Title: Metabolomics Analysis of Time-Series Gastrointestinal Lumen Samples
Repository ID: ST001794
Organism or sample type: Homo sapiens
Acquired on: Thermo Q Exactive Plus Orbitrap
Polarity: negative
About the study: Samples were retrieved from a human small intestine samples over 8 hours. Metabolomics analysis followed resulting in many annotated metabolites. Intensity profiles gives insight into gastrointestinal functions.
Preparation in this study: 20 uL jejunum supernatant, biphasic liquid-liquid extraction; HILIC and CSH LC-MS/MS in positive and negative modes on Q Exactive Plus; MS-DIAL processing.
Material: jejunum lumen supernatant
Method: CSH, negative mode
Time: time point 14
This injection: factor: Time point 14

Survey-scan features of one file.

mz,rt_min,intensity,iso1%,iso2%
553.3131,2.01,4.1e5,34,-
212.0548,2.01,3.2e5,-,-
437.2895,2.01,1.4e5,-,-
415.3050,2.01,1.2e5,-,-
118.9679,2.01,1.0e5,-,-
286.9107,2.02,4.4e5,-,-
232.9780,2.02,4.4e5,-,-
292.8903,2.02,2.9e5,-,-
288.9075,2.02,2.7e5,-,-
335.0760,2.03,4.5e5,-,-
173.9559,2.03,4.2e5,12,26
691.3676,2.03,2.5e5,37,-
310.9008,2.03,2.3e5,-,-
124.9666,2.03,1.9e5,-,-
218.0050,2.03,1.4e5,-,-
727.3446,2.03,1.3e5,-,-
212.0890,2.04,6.9e5,-,-
210.9304,2.04,4.9e5,-,-
155.0001,2.04,3.2e5,-,-
215.0032,2.04,2.8e5,-,-
202.9443,2.04,2.5e5,-,-
353.0866,2.04,2.5e5,-,-
116.9707,2.04,2.2e5,-,-
233.9227,2.04,1.7e5,-,-
374.8930,2.04,1.6e5,-,-
116.9268,2.04,1.6e5,-,-
569.4153,2.04,1.5e5,-,-
292.9446,2.04,1.5e5,-,-
262.0199,2.04,1.2e5,-,-
209.9331,2.04,1.1e5,-,-
181.0078,2.04,1.0e5,-,-
370.8671,2.04,1.0e5,-,-
155.9453,2.04,2.8e5,-,-
142.9772,2.04,2.6e5,-,-
140.9816,2.04,1.2e5,-,-
200.9484,2.04,1.0e5,-,-
325.2734,2.05,8.3e5,23,-
144.9730,2.05,1.5e5,-,-
215.0085,2.05,1.1e5,-,-
205.1582,2.06,3.3e5,-,-
